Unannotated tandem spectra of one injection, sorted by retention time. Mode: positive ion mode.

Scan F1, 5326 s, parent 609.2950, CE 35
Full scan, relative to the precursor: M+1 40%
[227.0761,23]
[298.2922,75]
[312.2209,54]
[425.2131,26]
[453.2715,51]
[496.2604,46]
[510.3172,29]
[524.3367,1000]
[538.3525,160]

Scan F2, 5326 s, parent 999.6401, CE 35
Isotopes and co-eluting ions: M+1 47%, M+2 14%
[480.5862,213]
[515.4490,356]
[718.8070,525]
[879.5989,1000]
[963.7266,215]
[967.7578,336]

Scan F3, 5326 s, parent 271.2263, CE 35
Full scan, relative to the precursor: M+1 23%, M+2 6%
[155.0942,21]
[214.9715,29]
[234.7421,23]
[243.0483,29]
[253.0958,1000]
[256.2095,21]

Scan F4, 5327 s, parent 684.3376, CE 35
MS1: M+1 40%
[571.3422,378]
[572.3370,1000]

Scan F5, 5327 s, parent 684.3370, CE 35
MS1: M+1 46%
[571.3150,1000]

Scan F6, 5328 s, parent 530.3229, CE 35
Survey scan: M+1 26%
[389.3571,495]
[469.3255,109]
[470.2808,49]
[487.4299,23]
[512.2569,1000]
[513.2582,431]

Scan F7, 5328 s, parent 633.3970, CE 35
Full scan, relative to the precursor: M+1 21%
[243.0994,76]
[252.2371,60]
[324.6752,191]
[337.2085,147]
[404.7095,153]
[415.0641,126]
[471.5704,94]
[497.7563,79]
[520.2953,1000]
[522.3085,345]
[548.1923,369]
[573.3276,88]
[577.9500,43]
[584.4697,169]
[615.4957,610]
[624.5297,163]

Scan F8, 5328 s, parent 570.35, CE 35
[175.1799,21]
[184.1378,174]
[260.2043,192]
[310.1898,45]
[336.1071,31]
[338.2755,123]
[345.1666,27]
[364.3021,81]
[373.3075,29]
[401.2733,120]
[423.4092,29]
[458.2841,955]
[468.3398,26]
[486.2512,1000]
[498.4514,20]
[552.4150,406]
[553.3198,172]

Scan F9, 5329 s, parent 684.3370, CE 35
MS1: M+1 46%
[571.3233,395]
[572.3909,1000]

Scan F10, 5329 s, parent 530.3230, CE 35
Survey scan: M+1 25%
[297.1871,22]
[315.3572,39]
[316.3882,25]
[389.3468,542]
[390.3546,542]
[469.2756,106]
[470.4131,119]
[487.5057,22]
[488.4549,45]
[512.2512,1000]
[513.2487,856]

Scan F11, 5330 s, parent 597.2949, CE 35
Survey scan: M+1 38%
[227.0268,30]
[244.1261,20]
[286.2344,121]
[312.1780,112]
[390.3008,27]
[427.1979,76]
[449.3077,29]
[484.3397,82]
[512.2624,1000]
[582.3577,44]

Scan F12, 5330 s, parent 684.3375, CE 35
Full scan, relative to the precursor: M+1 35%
[571.2973,323]
[572.4543,1000]

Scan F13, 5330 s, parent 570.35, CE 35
[174.9790,21]
[184.1086,180]
[260.1967,136]
[338.1505,66]
[345.2147,30]
[364.2346,73]
[373.2824,68]
[401.2776,122]
[449.3442,35]
[458.2537,978]
[486.2231,1000]
[488.2213,25]
[552.3104,288]
[553.4151,178]

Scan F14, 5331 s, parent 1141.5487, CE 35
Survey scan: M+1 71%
[330.3012,122]
[636.2202,214]
[826.3861,532]
[959.3231,244]
[975.7307,660]
[992.8044,179]
[1023.9913,1000]
[1104.7214,215]
[1105.8140,568]
[1122.4452,457]

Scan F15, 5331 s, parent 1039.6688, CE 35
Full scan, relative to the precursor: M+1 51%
[502.4739,307]
[520.3861,1000]
[534.5116,53]
[623.3667,98]

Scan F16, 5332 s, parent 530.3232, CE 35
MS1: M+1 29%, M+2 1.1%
[316.2266,36]
[389.3486,266]
[390.4253,516]
[469.2471,82]
[470.3737,89]
[487.3852,45]
[488.3069,47]
[512.2181,632]
[513.3563,1000]

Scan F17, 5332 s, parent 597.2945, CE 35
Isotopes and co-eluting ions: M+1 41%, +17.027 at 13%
[201.0280,32]
[227.1657,39]
[286.1736,166]
[312.2237,109]
[390.2850,48]
[399.1568,24]
[427.1337,85]
[449.3463,22]
[484.3342,99]
[494.2610,25]
[512.2913,1000]
[578.8356,22]
[582.4420,60]

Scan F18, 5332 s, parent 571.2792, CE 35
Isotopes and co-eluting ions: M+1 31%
[260.1293,44]
[261.2609,55]
[286.2391,22]
[339.2289,42]
[365.3169,32]
[374.2480,30]
[402.1831,55]
[424.3038,21]
[458.2812,107]
[459.3213,818]
[460.3621,220]
[486.2486,210]
[487.2716,1000]
[488.3215,236]
[554.4143,96]
[555.5187,45]

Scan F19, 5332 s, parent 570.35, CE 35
[184.0220,158]
[260.1364,157]
[275.1903,23]
[310.2192,26]
[338.2325,119]
[345.2752,28]
[364.2744,53]
[373.1141,54]
[401.2968,79]
[423.2364,31]
[458.3176,978]
[485.1025,23]
[486.2377,1000]
[552.4037,315]
[553.3863,141]

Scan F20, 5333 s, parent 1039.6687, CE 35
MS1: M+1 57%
[502.4770,286]
[520.4225,1000]
[534.4586,62]
[623.3176,92]

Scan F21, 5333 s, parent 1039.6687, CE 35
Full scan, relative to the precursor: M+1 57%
[502.3913,337]
[503.5023,102]
[520.3914,1000]
[521.3969,318]
[534.4253,64]
[535.3887,21]
[623.3571,130]

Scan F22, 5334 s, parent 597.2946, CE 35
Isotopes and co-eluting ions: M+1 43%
[201.1578,38]
[227.1406,66]
[244.2183,32]
[286.2407,215]
[312.1954,173]
[390.3120,35]
[399.2097,32]
[427.1804,66]
[449.2748,31]
[468.4003,20]
[484.2181,88]
[494.4045,21]
[512.2422,1000]
[567.3097,22]
[582.2837,77]

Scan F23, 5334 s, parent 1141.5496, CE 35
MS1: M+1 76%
[544.6711,560]
[623.8961,564]
[911.7878,290]
[956.7950,488]
[994.5946,928]
[1002.2178,1000]
[1061.0300,581]
[1105.3020,151]
[1122.6501,479]
[1123.6899,324]

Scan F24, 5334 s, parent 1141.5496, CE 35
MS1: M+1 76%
[410.1052,391]
[502.5833,125]
[563.6775,153]
[571.2163,714]
[703.8658,107]
[747.2610,265]
[762.2255,157]
[976.4303,369]
[1069.4656,117]
[1106.7771,167]
[1111.3218,1000]

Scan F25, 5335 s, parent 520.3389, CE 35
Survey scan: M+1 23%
[184.0476,146]
[502.4405,1000]

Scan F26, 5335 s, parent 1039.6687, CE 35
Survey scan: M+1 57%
[502.4719,350]
[520.3530,1000]
[534.4961,64]
[623.3855,93]

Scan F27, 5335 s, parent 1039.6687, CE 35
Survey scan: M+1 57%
[502.4193,340]
[503.5478,62]
[520.4222,1000]
[521.4153,279]
[534.4047,87]
[623.3386,121]

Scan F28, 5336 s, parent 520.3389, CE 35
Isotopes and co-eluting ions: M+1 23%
[183.9585,136]
[185.1412,45]
[186.0344,31]
[503.4017,709]
[504.5040,1000]

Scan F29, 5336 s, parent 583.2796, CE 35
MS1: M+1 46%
[201.1086,72]
[227.1492,84]
[261.2005,25]
[263.2253,25]
[272.1781,153]
[286.2345,88]
[298.0907,84]
[312.3844,132]
[324.3393,30]
[350.2175,47]
[376.3036,57]
[385.4644,28]
[399.1219,29]
[409.1840,25]
[427.3245,65]
[470.4104,121]
[480.1541,27]
[484.4801,93]
[498.2312,1000]
[512.2437,406]
[521.2745,24]
[565.3813,70]

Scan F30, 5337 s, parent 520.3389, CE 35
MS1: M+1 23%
[183.9779,154]
[502.4293,1000]

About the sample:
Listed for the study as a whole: food metagenome, blank sample
MS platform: LTQ-FT (Thermo Fisher Scientific)
Sample: organism: food metagenome; food: Pork sausage Vienna
Data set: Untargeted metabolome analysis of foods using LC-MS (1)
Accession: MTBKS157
